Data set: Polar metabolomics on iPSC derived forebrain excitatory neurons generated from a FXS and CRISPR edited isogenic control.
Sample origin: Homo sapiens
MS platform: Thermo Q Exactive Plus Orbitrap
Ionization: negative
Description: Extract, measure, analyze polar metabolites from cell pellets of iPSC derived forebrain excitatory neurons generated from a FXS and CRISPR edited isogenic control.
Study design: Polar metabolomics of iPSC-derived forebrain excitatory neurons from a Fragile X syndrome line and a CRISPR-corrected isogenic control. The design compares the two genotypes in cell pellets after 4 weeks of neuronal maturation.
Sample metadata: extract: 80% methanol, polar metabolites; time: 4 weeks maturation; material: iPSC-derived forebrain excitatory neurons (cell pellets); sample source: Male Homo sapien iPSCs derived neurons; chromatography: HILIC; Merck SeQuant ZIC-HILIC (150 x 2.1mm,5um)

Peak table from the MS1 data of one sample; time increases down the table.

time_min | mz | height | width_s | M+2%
10.35 | 94.037 | 3.9e4 | 32 | -
10.35 | 122.975 | 3.1e4 | 22 | -
10.36 | 545.103 | 3.8e4 | 10 | -
10.38 | 116.906 | 1.8e5 | 130 | -
10.38 | 303.098 | 3.4e4 | 10 | -
10.40 | 425.081 | 1.5e5 | 12 | 10
10.40 | 403.065 | 7.6e4 | 14 | -
10.41 | 325.065 | 6.5e4 | 10 | -
10.43 | 146.045 | 1.4e5 | 13 | -
10.43 | 532.827 | 3.4e4 | 13 | -
10.43 | 129.038 | 3.3e4 | 10 | -
10.43 | 459.066 | 1.4e5 | 10 | 6
10.43 | 443.017 | 1.3e5 | 13 | -
10.43 | 226.035 | 3.4e4 | 15 | -
10.45 | 154.974 | 2.2e5 | 13 | -
10.45 | 94.003 | 1.1e5 | 13 | -
10.45 | 135.030 | 7.2e4 | 6 | -
10.45 | 461.028 | 6.5e4 | 13 | -
10.45 | 153.030 | 4.3e4 | 26 | -
10.45 | 189.041 | 3.9e4 | 13 | -
10.45 | 151.037 | 3.8e4 | 9 | -
10.45 | 489.077 | 3.4e4 | 15 | -
10.45 | 257.078 | 3.2e4 | 18 | -
10.45 | 119.034 | 3.2e4 | 6 | -
10.45 | 94.971 | 3.2e4 | 25 | -
10.46 | 423.043 | 8.7e4 | 10 | -
10.46 | 629.276 | 7.0e4 | 13 | -
10.46 | 615.260 | 6.7e4 | 15 | -
10.46 | 643.291 | 4.3e4 | 13 | -
10.46 | 403.009 | 3.2e4 | 13 | -
10.48 | 115.075 | 1.4e5 | 118 | -
10.48 | 287.078 | 6.3e4 | 15 | -
10.48 | 130.032 | 5.0e4 | 10 | -
10.50 | 303.069 | 5.0e4 | 9 | -
10.50 | 521.021 | 4.4e4 | 15 | -
10.50 | 422.069 | 7.1e4 | 14 | -
10.52 | 330.871 | 4.1e4 | 61 | -
10.55 | 144.056 | 2.3e5 | 6 | -
10.55 | 198.078 | 2.3e5 | 7 | -
10.55 | 173.046 | 2.2e5 | 6 | -
10.55 | 202.073 | 2.2e5 | 6 | -
10.55 | 149.046 | 2.2e5 | 6 | -
10.55 | 187.062 | 2.2e5 | 6 | -
10.55 | 160.051 | 2.2e5 | 6 | -
10.55 | 158.046 | 2.1e5 | 6 | -
10.55 | 146.035 | 2.1e5 | 6 | -
10.55 | 177.077 | 2.0e5 | 22 | -
10.55 | 119.024 | 2.0e5 | 7 | -
10.55 | 173.082 | 1.9e5 | 7 | -
10.55 | 210.078 | 1.9e5 | 6 | -
10.55 | 116.024 | 1.9e5 | 6 | -
10.55 | 117.019 | 1.6e5 | 6 | -
10.55 | 214.073 | 1.6e5 | 6 | -
10.55 | 213.089 | 1.5e5 | 10 | -
10.55 | 174.066 | 1.5e5 | 6 | -
10.55 | 135.055 | 1.5e5 | 6 | -
10.55 | 228.089 | 1.5e5 | 3 | -
10.55 | 216.089 | 1.5e5 | 22 | -
10.55 | 156.056 | 1.4e5 | 6 | -
10.55 | 212.094 | 1.4e5 | 6 | -
10.55 | 185.082 | 1.3e5 | 6 | -
10.55 | 225.089 | 1.2e5 | 6 | -
10.55 | 123.019 | 1.2e5 | 7 | -
10.55 | 200.094 | 1.2e5 | 6 | -
10.55 | 183.067 | 1.2e5 | 20 | -
10.55 | 196.062 | 1.2e5 | 6 | -
10.55 | 164.046 | 1.2e5 | 19 | -
10.55 | 147.030 | 1.1e5 | 6 | -
10.55 | 155.035 | 1.0e5 | 6 | -
10.55 | 161.082 | 1.0e5 | 7 | -
10.55 | 203.093 | 1.0e5 | 6 | -
10.55 | 158.035 | 9.9e4 | 6 | -
10.55 | 200.057 | 9.8e4 | 6 | -
10.55 | 211.073 | 9.8e4 | 12 | -
10.55 | 152.046 | 9.8e4 | 15 | -
10.55 | 178.061 | 9.7e4 | 7 | -
10.55 | 133.059 | 9.6e4 | 19 | -
10.55 | 150.030 | 9.6e4 | 19 | -
10.55 | 169.051 | 9.4e4 | 7 | -
10.55 | 205.072 | 9.4e4 | 6 | -
10.55 | 159.030 | 9.2e4 | 7 | -
10.55 | 143.035 | 9.2e4 | 6 | -
10.55 | 134.071 | 9.0e4 | 7 | -
10.55 | 142.040 | 8.9e4 | 9 | -
10.55 | 132.019 | 8.8e4 | 6 | -
10.55 | 199.062 | 8.8e4 | 7 | -
10.55 | 135.030 | 8.7e4 | 6 | -
10.55 | 226.073 | 8.7e4 | 4 | -
10.55 | 191.093 | 8.6e4 | 10 | -
10.55 | 241.084 | 8.5e4 | 18 | -
10.55 | 243.100 | 8.5e4 | 4 | -
10.55 | 158.071 | 8.4e4 | 6 | -
10.55 | 255.100 | 8.4e4 | 3 | -
10.55 | 165.077 | 8.3e4 | 7 | -
10.55 | 203.057 | 8.2e4 | 4 | -
10.55 | 199.073 | 7.9e4 | 6 | -
10.55 | 176.046 | 7.8e4 | 6 | -
10.55 | 182.046 | 7.7e4 | 18 | -
10.55 | 224.094 | 7.6e4 | 3 | -
10.55 | 185.046 | 7.6e4 | 4 | -
